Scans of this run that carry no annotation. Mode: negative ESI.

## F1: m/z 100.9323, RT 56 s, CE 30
76.561,0.021
83.300,0.022
100.932,1.000

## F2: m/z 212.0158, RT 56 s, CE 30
92.049,0.254
134.027,0.055
136.043,0.203
141.000,0.274
146.096,0.447
148.112,1.000
156.011,0.173

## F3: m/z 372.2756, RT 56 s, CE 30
71.919,0.447
141.128,1.000
170.080,0.455
294.244,0.534
361.086,0.435

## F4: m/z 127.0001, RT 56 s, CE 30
76.519,1.000
79.299,0.821
120.251,0.799

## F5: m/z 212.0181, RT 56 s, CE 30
92.049,0.270
134.027,0.051
136.043,0.226
141.000,0.288
146.097,0.447
148.112,1.000
156.012,0.212

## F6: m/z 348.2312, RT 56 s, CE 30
77.165,0.581
81.388,0.533
91.728,0.492
110.016,0.481
123.683,0.592
170.253,0.678
220.208,1.000
305.637,0.572
338.039,0.547

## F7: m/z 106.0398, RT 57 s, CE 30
73.547,0.019
79.029,0.023
90.009,0.022
90.769,0.021
106.040,1.000

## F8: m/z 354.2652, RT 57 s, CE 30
163.111,1.000
164.116,0.699
177.090,0.657
178.095,0.802
272.230,0.551

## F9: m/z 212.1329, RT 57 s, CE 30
92.049,0.231
136.042,0.176
141.000,0.263
146.097,0.397
148.112,1.000
156.011,0.169

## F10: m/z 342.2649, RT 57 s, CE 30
88.935,1.000
89.076,0.801
258.079,0.941

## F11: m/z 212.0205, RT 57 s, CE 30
92.049,0.228
134.027,0.057
136.043,0.186
141.000,0.270
146.097,0.431
148.112,1.000
156.011,0.210

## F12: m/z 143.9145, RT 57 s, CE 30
99.925,1.000
127.077,0.027
143.915,0.109

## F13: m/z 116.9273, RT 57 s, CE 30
90.008,0.030
99.925,0.228
116.927,1.000

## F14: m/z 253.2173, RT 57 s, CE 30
213.129,0.030
253.217,1.000

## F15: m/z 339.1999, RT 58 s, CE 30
174.991,0.015
183.011,0.033
339.200,1.000

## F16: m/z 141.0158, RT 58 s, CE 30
75.845,0.159
94.471,0.166
114.009,0.267
127.230,0.162
127.327,0.195
131.261,0.249
141.020,1.000

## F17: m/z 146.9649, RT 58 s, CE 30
73.117,0.935
83.332,0.936
98.638,1.000

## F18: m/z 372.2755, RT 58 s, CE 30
201.897,0.435
269.317,0.412
294.244,1.000
304.264,0.437
312.669,0.423

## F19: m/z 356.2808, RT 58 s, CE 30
98.830,0.579
118.871,0.520
149.010,0.572
209.264,0.499
220.652,1.000

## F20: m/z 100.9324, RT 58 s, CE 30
75.232,0.028
100.932,1.000

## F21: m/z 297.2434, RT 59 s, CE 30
214.546,0.019
297.244,1.000

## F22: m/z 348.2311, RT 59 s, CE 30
84.274,0.495
85.053,0.512
100.134,0.534
152.260,0.502
218.738,1.000
287.484,0.528
343.983,0.641

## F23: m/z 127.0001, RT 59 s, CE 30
123.341,1.000

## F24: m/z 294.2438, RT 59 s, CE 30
125.096,0.031
138.091,0.016
141.127,0.250
148.830,0.011
151.112,0.065
152.107,0.019
155.143,0.326
170.118,0.060
184.134,0.130
205.139,0.014
206.913,0.014
221.154,0.016
222.157,0.018
237.108,0.025
276.233,0.052
285.983,0.013
294.244,1.000

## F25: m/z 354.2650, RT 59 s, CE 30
136.496,0.246
163.111,0.357
168.691,0.267
217.570,1.000

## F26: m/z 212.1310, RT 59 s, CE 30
92.049,0.305
136.043,0.192
141.000,0.277
146.096,0.431
148.112,1.000
156.011,0.198

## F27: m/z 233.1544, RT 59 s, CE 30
188.984,0.015
220.196,0.014
233.154,1.000

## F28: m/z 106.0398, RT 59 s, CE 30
79.029,0.022
106.040,1.000

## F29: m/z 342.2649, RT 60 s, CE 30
132.180,0.711
155.620,0.736
206.131,0.773
209.873,0.865
219.368,1.000

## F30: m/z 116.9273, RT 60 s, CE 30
89.024,0.008
90.008,0.037
99.925,0.226
116.927,1.000

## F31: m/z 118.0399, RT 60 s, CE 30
91.029,0.562
100.924,0.107
118.040,1.000

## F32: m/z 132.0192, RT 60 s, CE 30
77.013,1.000
91.029,0.798
132.019,0.239

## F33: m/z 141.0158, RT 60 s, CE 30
83.894,0.165
123.164,0.187
141.020,1.000

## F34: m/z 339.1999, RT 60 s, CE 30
183.011,0.037
213.060,0.017
213.085,0.009
339.200,1.000

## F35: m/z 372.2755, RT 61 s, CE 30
82.531,0.509
111.228,0.616
182.485,0.511
220.156,1.000
233.704,0.652
294.242,0.715

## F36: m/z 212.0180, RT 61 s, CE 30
92.049,0.287
136.042,0.179
141.000,0.338
146.097,0.411
148.112,1.000
156.011,0.207

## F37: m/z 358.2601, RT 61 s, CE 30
78.878,0.117
184.042,0.647
280.265,1.000
298.128,0.255

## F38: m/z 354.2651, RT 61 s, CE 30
71.715,0.191
84.607,0.179
85.218,0.184
113.925,0.178
183.327,0.180
215.387,0.352
215.410,1.000
294.243,0.240

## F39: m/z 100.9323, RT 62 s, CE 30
99.925,0.771
100.925,0.171
100.932,1.000

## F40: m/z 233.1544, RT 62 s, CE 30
127.000,0.006
188.985,0.013
233.155,1.000

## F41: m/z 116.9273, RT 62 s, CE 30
73.028,0.011
90.008,0.053
99.925,0.217
116.927,1.000

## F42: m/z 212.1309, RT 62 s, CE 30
92.049,0.320
134.027,0.059
136.043,0.238
141.001,0.323
146.096,0.427
148.112,1.000
156.011,0.234

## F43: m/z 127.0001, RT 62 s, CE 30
81.712,0.921
114.521,1.000

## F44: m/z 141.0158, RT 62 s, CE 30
106.848,0.161
114.008,0.207
141.019,1.000

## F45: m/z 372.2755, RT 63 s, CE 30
71.804,0.158
99.980,0.160
101.691,0.199
110.014,0.167
214.673,1.000
291.072,0.171

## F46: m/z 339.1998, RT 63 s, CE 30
78.965,0.005
135.986,0.005
174.990,0.007
183.011,0.012
339.200,1.000

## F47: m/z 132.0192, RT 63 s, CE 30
77.013,0.971
91.029,1.000
132.019,0.249

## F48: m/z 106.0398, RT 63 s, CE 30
100.110,0.023
106.040,1.000

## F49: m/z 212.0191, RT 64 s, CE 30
92.049,0.277
136.043,0.206
141.000,0.297
146.096,0.450
148.112,1.000
156.012,0.225

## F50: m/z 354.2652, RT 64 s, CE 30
86.073,0.141
214.141,1.000
221.836,0.150
327.106,0.146

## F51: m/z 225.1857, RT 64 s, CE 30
118.968,0.011
198.078,0.030
225.186,1.000

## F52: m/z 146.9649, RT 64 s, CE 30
96.436,0.922
104.938,0.932
127.954,1.000

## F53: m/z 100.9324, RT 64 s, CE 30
87.878,0.037
100.932,1.000

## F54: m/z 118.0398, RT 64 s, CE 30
91.029,0.624
100.925,0.155
118.040,1.000

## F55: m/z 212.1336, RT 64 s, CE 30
92.049,0.274
134.027,0.056
136.043,0.228
141.001,0.330
146.097,0.470
148.112,1.000
156.011,0.201

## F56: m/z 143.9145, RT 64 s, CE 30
99.925,1.000
143.915,0.112

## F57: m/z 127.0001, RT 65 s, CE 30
75.339,0.935
85.970,1.000

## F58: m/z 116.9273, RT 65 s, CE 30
73.028,0.010
73.987,0.007
90.008,0.032
99.925,0.224
116.927,1.000

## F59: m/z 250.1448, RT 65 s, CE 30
250.145,1.000

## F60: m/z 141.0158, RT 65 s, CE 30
71.687,0.225
93.690,0.238
96.694,0.203
112.609,0.273
118.952,0.228
141.020,1.000

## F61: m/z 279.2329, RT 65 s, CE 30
213.232,0.018
279.233,1.000

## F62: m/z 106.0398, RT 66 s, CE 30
106.040,1.000

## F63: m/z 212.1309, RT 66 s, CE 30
92.049,0.272
134.027,0.063
136.043,0.218
141.000,0.321
146.097,0.468
148.112,1.000
156.012,0.241

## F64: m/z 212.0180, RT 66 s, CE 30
92.049,0.256
134.027,0.053
136.043,0.225
141.000,0.301
146.096,0.463
148.112,1.000
156.011,0.186

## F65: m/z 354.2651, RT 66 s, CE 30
116.143,0.916
170.852,1.000
174.873,0.843
184.236,0.956

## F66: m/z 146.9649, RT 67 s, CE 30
71.012,0.807
74.408,1.000
79.195,0.837
114.715,0.991

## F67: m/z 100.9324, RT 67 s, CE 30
85.644,0.025
90.339,0.025
95.583,0.023
100.932,1.000

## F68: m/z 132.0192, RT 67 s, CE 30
77.013,1.000
91.029,0.279
112.679,0.134

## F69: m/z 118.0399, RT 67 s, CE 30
91.029,0.527
100.925,0.137
118.040,1.000

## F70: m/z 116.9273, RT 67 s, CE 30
90.009,0.015
99.925,0.200
116.927,1.000

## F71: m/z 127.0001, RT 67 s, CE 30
105.219,1.000

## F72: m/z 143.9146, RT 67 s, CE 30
84.913,0.024
99.925,1.000
143.915,0.149

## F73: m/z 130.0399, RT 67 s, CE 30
75.932,0.095
82.498,0.097
89.013,0.334
97.407,0.086
130.040,1.000

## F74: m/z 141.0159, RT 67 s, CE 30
78.248,0.207
96.306,0.191
106.767,0.234
114.009,0.313
119.078,0.204
128.537,0.192
141.020,1.000

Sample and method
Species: Homo sapiens
MS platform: Thermo Q Exactive HF hybrid Orbitrap
Preparation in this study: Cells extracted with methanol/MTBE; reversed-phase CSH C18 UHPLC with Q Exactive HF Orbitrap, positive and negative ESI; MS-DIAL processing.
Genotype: HADHA knockout
Material: iPSC-derived cardiomyocytes
Time: 6 days
Treatment: fatty acid supplementation
Mass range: lowmz
Method: reversed phase C18, negative mode
Data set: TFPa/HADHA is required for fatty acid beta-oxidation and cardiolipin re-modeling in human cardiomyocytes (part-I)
